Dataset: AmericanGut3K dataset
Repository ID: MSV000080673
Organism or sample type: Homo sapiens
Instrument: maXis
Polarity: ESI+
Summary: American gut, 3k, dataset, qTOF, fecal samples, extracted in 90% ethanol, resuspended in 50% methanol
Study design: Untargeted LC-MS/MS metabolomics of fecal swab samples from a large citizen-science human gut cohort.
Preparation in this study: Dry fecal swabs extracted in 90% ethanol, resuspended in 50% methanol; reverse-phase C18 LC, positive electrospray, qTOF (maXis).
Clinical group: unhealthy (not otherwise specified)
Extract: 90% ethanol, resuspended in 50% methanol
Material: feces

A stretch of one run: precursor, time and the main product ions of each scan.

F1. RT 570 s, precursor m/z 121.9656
30-100%: 121.9643
5-30%: 80.9399
0-5%: 103.9541

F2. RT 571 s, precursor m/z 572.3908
30-100%: 572.3905
5-30%: 570.5449 284.2959 569.5711 297.0862 88.8839 570.4644 344.2402
0-5%: 570.7073 201.1559

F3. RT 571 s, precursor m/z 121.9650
30-100%: 121.9651
5-30%: 80.0546
0-5%: 95.0612

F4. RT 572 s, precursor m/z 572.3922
30-100%: 572.3926
5-30%: 570.5435
0-5%: 569.9018 570.4407 570.4148 553.5463 529.3590 552.5441 87.0491 527.3546

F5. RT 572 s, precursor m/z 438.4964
30-100%: 438.5024 98.9840
0-5%: 152.0065 186.2155 268.1752 211.0422 116.9927 423.3001 118.0724 208.1034

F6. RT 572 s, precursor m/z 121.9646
30-100%: 121.9650
0-5%: 80.0494 106.0572

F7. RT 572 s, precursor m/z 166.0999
30-100%: 124.0864 166.0964
5-30%: 125.0689
0-5%: 125.0871 148.0854 126.1249 81.0073 122.0817

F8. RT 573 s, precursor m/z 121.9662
30-100%: 121.9641
0-5%: 82.9401

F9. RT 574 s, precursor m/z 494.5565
30-100%: 454.3549 492.5452 98.9857 440.1323 441.2169 158.9578 467.6821 338.0515 421.2168 267.1700

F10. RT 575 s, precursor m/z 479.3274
30-100%: 479.3248
5-30%: 98.9813 323.7704 311.1379 80.9456 425.0686 476.7968
0-5%: 242.2806 436.3811 434.9338

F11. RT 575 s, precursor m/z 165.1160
30-100%: 124.0869 165.1131
5-30%: 148.0831 85.0438 125.0688
0-5%: 83.0588 147.0907 149.0678

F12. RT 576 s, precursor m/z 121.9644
30-100%: 121.9657
5-30%: 122.0717
0-5%: 122.0963

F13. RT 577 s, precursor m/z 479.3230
30-100%: 479.3224
5-30%: 311.1381 477.2590 365.1935 461.3135 230.0897 82.9422 476.2793 356.1810 441.3143

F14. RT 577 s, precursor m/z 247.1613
30-100%: 124.0857
5-30%: 247.1650 125.0881 165.1091
0-5%: 148.0857 80.9472 227.9733

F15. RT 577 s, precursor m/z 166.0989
30-100%: 166.0958 124.0855
5-30%: 84.0453 148.0859 150.0687
0-5%: 125.0892 107.0616

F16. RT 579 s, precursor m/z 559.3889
30-100%: 557.3683 124.0880 515.3100 388.9917 126.0768 556.4245 331.1973 235.0894 344.7184 127.0834

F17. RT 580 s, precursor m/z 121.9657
30-100%: 121.9650
0-5%: 106.0646 98.9503

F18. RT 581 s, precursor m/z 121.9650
30-100%: 121.9644
0-5%: 107.0581 80.9380

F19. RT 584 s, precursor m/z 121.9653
30-100%: 121.9654
0-5%: 83.0713 98.9465 90.9323 103.9542

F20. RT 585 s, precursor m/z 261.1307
30-100%: 261.1300
5-30%: 90.9721 125.0295 147.0775 229.1533 80.9423 202.1102
0-5%: 136.9822 147.0437 221.0937

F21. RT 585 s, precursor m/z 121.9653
30-100%: 121.9653
0-5%: 79.0533 94.0361

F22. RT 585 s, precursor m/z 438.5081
30-100%: 438.5050
5-30%: 98.9819
0-5%: 267.8130 239.1564 100.1184 212.0392 204.1289 433.3815 108.0865 147.0105

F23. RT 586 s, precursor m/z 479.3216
30-100%: 479.3248
5-30%: 98.9838 80.9482 394.9620 477.8157 311.3033 361.1587 336.9652 435.3341 173.0134

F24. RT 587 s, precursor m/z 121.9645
30-100%: 121.9647
0-5%: 80.9401

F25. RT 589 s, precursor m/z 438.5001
30-100%: 438.5038
5-30%: 98.9818
0-5%: 226.9520 87.0446 269.1837 133.0888 436.3727 272.9683 322.9669 267.1757

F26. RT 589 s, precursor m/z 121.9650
30-100%: 121.9652
5-30%: 122.0696 122.0930

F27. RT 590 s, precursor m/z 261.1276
30-100%: 261.1296
5-30%: 90.9784 164.1098 121.0758 152.0644

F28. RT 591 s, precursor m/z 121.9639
30-100%: 121.9653
0-5%: 93.0551

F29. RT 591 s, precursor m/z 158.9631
30-100%: 90.9756
5-30%: 142.1232 135.9695

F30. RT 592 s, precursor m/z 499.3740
30-100%: 499.3729
5-30%: 496.5692 457.3452 133.0226 87.0441 226.9502 411.3194 454.9713 497.2418 298.9716

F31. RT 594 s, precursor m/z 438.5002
30-100%: 438.5030
5-30%: 98.9852
0-5%: 116.9949 222.9735 233.0224 99.1144 133.0780 421.3545 148.9843 169.0560

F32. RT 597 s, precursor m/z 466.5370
30-100%: 466.5333
0-5%: 449.3902 243.2792 464.5300 190.9219 286.0915 398.1067 161.0198 147.0076 440.0550

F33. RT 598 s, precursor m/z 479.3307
30-100%: 98.9844 311.1346 435.3523 124.9365 419.2343 476.2734 118.9763 107.9671 243.9432
5-30%: 477.3365

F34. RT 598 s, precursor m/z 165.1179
30-100%: 124.0867
5-30%: 83.0619 125.0857 107.0591 125.0671 148.0836 119.9772 149.0906 137.1087
0-5%: 80.9490

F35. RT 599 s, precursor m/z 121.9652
30-100%: 121.9649
0-5%: 82.0664

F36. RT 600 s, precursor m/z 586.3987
30-100%: 586.4033
5-30%: 583.3768 584.5874 583.2876 583.8617 584.4917 259.0045 479.3253 583.9042 210.8842

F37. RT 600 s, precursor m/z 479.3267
30-100%: 479.3220
5-30%: 311.1314 310.8694 124.9398 312.1405
0-5%: 465.3372 366.0010 244.1243 418.9980 477.2944

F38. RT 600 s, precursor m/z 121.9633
30-100%: 121.9656
0-5%: 105.0674 96.0812 104.9559

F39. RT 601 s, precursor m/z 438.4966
30-100%: 98.9849 233.0261
5-30%: 239.1460 152.0038 423.2481 184.9009 433.3066 260.1422 395.2684 100.9864

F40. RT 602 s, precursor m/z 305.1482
30-100%: 303.1421 190.0210 168.0368 212.2330
5-30%: 169.0358 303.0894 217.1088 171.9869 212.2146 268.3039

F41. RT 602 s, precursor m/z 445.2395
30-100%: 445.2409 443.3342
5-30%: 443.2990 399.2393 341.1901 443.0851 404.9807 80.9485 256.1064 144.1084

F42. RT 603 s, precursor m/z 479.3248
30-100%: 479.3230
5-30%: 124.9388 226.9485 311.1367 218.9165 119.0823
0-5%: 251.1171 243.1325 129.9877 116.9937

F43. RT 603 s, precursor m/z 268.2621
30-100%: 268.2633 226.2467 132.9859
5-30%: 211.0436 85.0994 116.9934 226.1015 191.1788 210.1315 132.9489

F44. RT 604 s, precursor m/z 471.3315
30-100%: 471.3294 468.5426
5-30%: 200.9476 429.2640 116.0640 232.9039 399.9988 469.3853 469.4318 331.9889

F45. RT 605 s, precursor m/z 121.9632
30-100%: 121.9650
0-5%: 98.9479

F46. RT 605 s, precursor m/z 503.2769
30-100%: 501.3419 500.3586 131.0793 232.9890 462.9966 402.2197 168.0339 365.0329 101.0681 133.0848

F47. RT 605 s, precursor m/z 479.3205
30-100%: 479.3241
5-30%: 98.9841
0-5%: 80.9482 140.0668 292.2221 233.0259 252.1583 355.2352 476.3268 124.9351

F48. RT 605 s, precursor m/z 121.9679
30-100%: 121.9656
0-5%: 108.9464

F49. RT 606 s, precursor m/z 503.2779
30-100%: 503.2816 501.3484 457.2699
5-30%: 331.9691 447.9636 152.0062 150.9978 146.0661 501.2687 169.0318

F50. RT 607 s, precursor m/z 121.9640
30-100%: 121.9652
0-5%: 103.9606

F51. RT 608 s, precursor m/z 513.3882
30-100%: 513.3868 101.0718 511.4089 369.2175 147.0381 320.8592 309.1553 376.3324 511.2508 511.3673

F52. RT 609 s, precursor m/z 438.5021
30-100%: 438.5009
5-30%: 98.9811
0-5%: 378.2426 174.0672 242.2953 164.0005 393.3133 186.2201 270.3263 436.1871

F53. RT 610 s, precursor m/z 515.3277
30-100%: 513.3800
5-30%: 448.0165 513.5610 134.0316 183.9560 475.0279 512.5096 398.2367 432.9697 457.3414

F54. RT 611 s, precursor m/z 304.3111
30-100%: 190.0159 168.0372 212.2366 155.9703 115.0711 191.0142 91.0555 212.8903 214.9892 101.0702

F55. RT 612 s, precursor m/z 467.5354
30-100%: 467.5386
5-30%: 242.2895 395.8029
0-5%: 95.0851 255.1774 352.7955 465.2380 415.8053 233.0276 234.0252

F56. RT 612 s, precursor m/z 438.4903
30-100%: 98.9859
5-30%: 368.9889 436.3011 284.3348 85.1012 80.9473 371.1747 412.9725 158.9377 330.9497

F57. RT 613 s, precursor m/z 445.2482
30-100%: 443.3392 443.3032
5-30%: 399.2393 152.9626 299.1480 345.1987 398.4034 217.0824 374.9851 400.2374

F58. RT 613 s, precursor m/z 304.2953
30-100%: 304.2979
5-30%: 302.3037 190.0185 155.1313 87.9807 168.0314 212.2330 149.0193 151.0092 91.0555

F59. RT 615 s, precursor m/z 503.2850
30-100%: 503.2810
5-30%: 501.3514 457.2737 501.3064 437.2068 217.1140 263.0827 501.2372 460.9979 460.3564

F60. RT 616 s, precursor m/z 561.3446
30-100%: 559.3772 559.5159
5-30%: 298.9747 415.2226 519.2702 148.1211 249.1777 533.5900 123.0901 134.0907

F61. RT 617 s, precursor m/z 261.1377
30-100%: 83.1173 245.1262

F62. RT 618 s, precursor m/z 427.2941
30-100%: 158.9564 425.2855 226.9493 159.9700 208.9811 90.9756 322.9548 258.8881 283.1071 270.1206

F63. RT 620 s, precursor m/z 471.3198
30-100%: 90.9764 333.0179 429.2914 322.9759 469.5561 305.1358 467.5467 188.0265 469.5268 200.9558

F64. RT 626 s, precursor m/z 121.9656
30-100%: 121.9659
0-5%: 122.0701 121.8507 121.9436 122.1008

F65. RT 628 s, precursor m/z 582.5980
30-100%: 282.2757 537.5349 283.2812
5-30%: 299.3085 281.2975 579.3419 243.9521 162.1705 311.2399 537.4902

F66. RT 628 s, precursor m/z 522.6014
30-100%: 522.5975
5-30%: 479.3311 520.5837 450.9997 111.1142 520.2493 270.3173 260.9380 170.0311 343.2607

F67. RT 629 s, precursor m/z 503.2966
30-100%: 501.3741 316.9663 147.0144 171.0613 459.9796
5-30%: 457.2729 132.9857 281.0157 80.9428 184.8655

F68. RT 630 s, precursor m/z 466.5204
30-100%: 387.3800 137.1290 133.0779 233.0260 230.9838 227.9922 446.2982 226.9476 431.8461 301.0132

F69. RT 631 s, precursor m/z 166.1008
30-100%: 124.0870
5-30%: 125.0888 126.0637 123.0977 125.1102 124.1126
0-5%: 123.0742 139.0977 149.0781 83.0625

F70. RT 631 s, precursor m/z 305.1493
30-100%: 168.0366 170.0278 113.0568 151.0084 190.0151 155.9607
5-30%: 91.0518 151.0945 303.3054 180.0214
